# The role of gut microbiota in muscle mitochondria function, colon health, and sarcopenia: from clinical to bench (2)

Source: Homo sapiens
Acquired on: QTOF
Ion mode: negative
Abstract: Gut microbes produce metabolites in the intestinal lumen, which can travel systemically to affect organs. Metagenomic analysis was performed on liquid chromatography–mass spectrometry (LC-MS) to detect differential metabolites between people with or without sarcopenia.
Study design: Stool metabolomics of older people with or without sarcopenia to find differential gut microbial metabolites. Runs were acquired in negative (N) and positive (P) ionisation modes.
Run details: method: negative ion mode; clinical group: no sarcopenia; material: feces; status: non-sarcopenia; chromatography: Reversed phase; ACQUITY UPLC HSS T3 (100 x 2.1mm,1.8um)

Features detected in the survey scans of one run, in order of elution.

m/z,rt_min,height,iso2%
299.149,2.77,2.8e2,-
418.157,2.78,1.0e3,-
453.129,2.78,8.5e2,-
107.051,2.78,6.3e2,-
124.891,2.78,3.3e2,-
95.051,2.79,7.3e2,-
203.032,2.79,3.8e2,-
340.117,2.80,6.1e2,-
188.986,2.80,6.1e2,-
277.123,2.80,5.7e2,-
313.099,2.80,4.5e2,-
151.040,2.80,5.0e2,-
165.020,2.81,5.0e2,-
97.960,2.81,4.0e2,-
983.989,2.81,3.3e2,-
255.232,2.81,3.0e2,-
367.012,2.82,4.1e2,-
145.051,2.83,6.7e2,-
213.076,2.84,5.4e2,-
138.057,2.85,7.6e2,-
130.943,2.85,3.3e2,-
243.124,2.85,2.9e2,-
371.042,2.85,5.9e2,-
281.248,2.85,3.3e2,-
139.873,2.86,3.4e2,-
955.969,2.86,2.8e2,-
358.197,2.87,3.5e2,-
170.884,2.88,7.1e2,-
185.083,2.88,3.5e2,-
261.007,2.89,7.0e2,-
203.832,2.89,3.5e2,-
298.140,2.89,3.3e2,-
119.037,2.90,2.4e2,-
378.917,2.90,4.8e2,-
185.875,2.91,4.3e2,-
151.040,2.92,3.8e2,-
289.071,2.93,9.9e2,-
305.032,2.93,3.7e2,-
121.923,2.94,2.5e2,-
1036.991,2.95,2.8e2,-
223.061,2.95,9.8e2,-
251.030,2.95,7.4e2,-
261.088,2.96,3.7e2,-
245.895,2.97,4.1e2,-
194.956,2.97,3.2e2,-
181.839,2.99,4.8e2,-
254.949,2.99,3.3e2,-
276.018,3.00,3.7e2,-
186.856,3.00,3.0e2,-
243.172,3.00,3.6e2,-
347.918,3.03,6.8e2,-
303.031,3.04,1.0e3,-
241.041,3.04,8.4e2,-
265.085,3.04,6.9e2,-
245.013,3.04,5.9e2,-
82.071,3.04,5.0e2,-
341.072,3.04,4.0e2,-
344.045,3.04,3.5e2,-
130.944,3.04,3.2e2,-
299.862,3.04,3.1e2,-
193.816,3.05,4.2e2,-
345.885,3.05,6.6e2,-
303.900,3.05,5.6e2,-
158.847,3.05,5.5e2,-
414.013,3.05,4.0e2,-
203.032,3.06,5.4e2,-
166.833,3.06,3.0e2,-
243.124,3.07,9.2e2,-
363.119,3.07,5.0e2,-
229.099,3.08,9.1e2,-
169.048,3.09,1.0e3,-
159.066,3.09,8.0e2,-
248.009,3.09,6.3e2,-
278.009,3.09,4.2e2,-
249.884,3.09,4.2e2,-
376.114,3.09,1.0e3,-
247.887,3.09,4.4e2,-
291.087,3.11,5.8e2,-
399.038,3.11,5.4e2,-
202.055,3.13,6.5e2,-
97.961,3.13,3.1e2,-
130.087,3.14,4.1e2,-
363.942,3.14,3.4e2,-
214.880,3.14,2.9e2,-
178.027,3.15,3.9e2,-
255.232,3.15,2.5e2,-
193.050,3.16,1.0e3,-
111.082,3.16,7.4e2,-
983.990,3.16,2.8e2,-
393.893,3.17,3.2e2,-
210.900,3.17,2.8e2,-
119.037,3.17,2.7e2,-
215.905,3.18,2.6e2,-
300.135,3.19,3.8e2,-
201.113,3.19,8.2e2,-
220.061,3.19,5.1e2,-
184.883,3.19,4.4e2,-
185.875,3.19,3.6e2,-
181.839,3.20,4.1e2,-
165.020,3.20,3.7e2,-
291.989,3.20,3.4e2,-
194.956,3.21,4.2e2,-
185.083,3.21,3.5e2,-
215.093,3.21,2.6e2,-
359.100,3.22,5.3e2,-
215.002,3.22,5.0e2,-
177.019,3.22,4.6e2,-
1036.992,3.22,3.3e2,-
232.975,3.22,3.3e2,-
145.862,3.23,4.1e2,-
217.852,3.23,3.3e2,-
254.104,3.24,7.0e2,-
321.147,3.24,7.1e2,-
267.088,3.25,8.7e2,-
983.989,3.25,2.7e2,-
245.895,3.26,4.1e2,-
305.069,3.27,9.9e2,-
232.975,3.27,2.6e2,-
351.993,3.28,1.0e3,-
389.967,3.28,5.9e2,-
263.105,3.28,5.6e2,-
344.128,3.29,1.0e3,-
353.990,3.29,6.2e2,-
225.080,3.29,4.5e2,-
201.026,3.29,3.4e2,-
255.232,3.29,3.1e2,-
371.041,3.29,5.7e2,-
217.863,3.29,2.9e2,-
382.128,3.31,7.4e2,-
355.109,3.31,5.1e2,-
253.108,3.31,4.5e2,-
319.133,3.31,4.4e2,-
217.108,3.31,3.1e2,-
238.072,3.32,8.2e2,-
385.059,3.32,7.8e2,-
414.012,3.32,6.6e2,-
329.060,3.32,5.1e2,-
287.055,3.33,6.6e2,-
415.951,3.33,6.1e2,-
281.139,3.33,5.8e2,-
453.923,3.33,5.5e2,-
451.926,3.33,4.7e2,-
417.947,3.33,4.0e2,-
121.029,3.33,3.3e2,-
129.056,3.34,3.6e2,-
184.883,3.36,4.2e2,-
189.858,3.36,3.2e2,-
371.043,3.38,9.3e2,-
168.914,3.38,2.3e2,-
393.892,3.39,3.1e2,-
254.949,3.39,4.0e2,-
299.150,3.40,5.5e2,-
493.290,3.40,4.9e2,-
179.841,3.41,9.5e2,-
173.082,3.42,3.7e2,-
281.248,3.42,3.3e2,-
255.936,3.43,7.6e2,-
162.056,3.43,5.9e2,-
115.041,3.43,3.0e2,-
257.932,3.44,6.1e2,-
164.072,3.45,4.5e2,-
393.893,3.46,2.5e2,-
217.108,3.48,3.1e2,-
256.822,3.48,2.6e2,-
983.990,3.49,3.3e2,-
329.125,3.49,3.0e2,-
130.943,3.49,2.7e2,-
375.108,3.49,4.0e2,-
127.077,3.49,2.7e2,-
130.088,3.50,4.1e2,-
455.100,3.50,3.6e2,-
291.989,3.50,3.2e2,-
186.883,3.50,2.8e2,-
194.956,3.51,3.2e2,-
87.045,3.52,4.8e2,-
97.961,3.52,2.6e2,-
361.128,3.53,7.4e2,-
424.124,3.53,4.6e2,-
383.043,3.54,9.9e2,-
250.109,3.54,7.0e2,-
151.040,3.54,4.1e2,-
1036.992,3.54,2.6e2,-
863.179,3.54,9.3e2,-
261.090,3.56,4.7e2,-
351.974,3.57,9.6e2,-
389.948,3.57,3.7e2,-
413.171,3.57,2.7e2,-
321.905,3.58,5.8e2,-
395.170,3.58,4.9e2,-
129.056,3.58,2.9e2,-
285.929,3.59,8.1e2,-
287.925,3.59,5.7e2,-
283.930,3.59,3.6e2,-
181.938,3.59,3.3e2,-
577.146,3.59,2.5e2,-
271.948,3.60,5.2e2,-
719.157,3.60,4.2e2,-
433.112,3.60,3.5e2,-
247.082,3.61,7.9e2,-
269.951,3.61,5.7e2,-
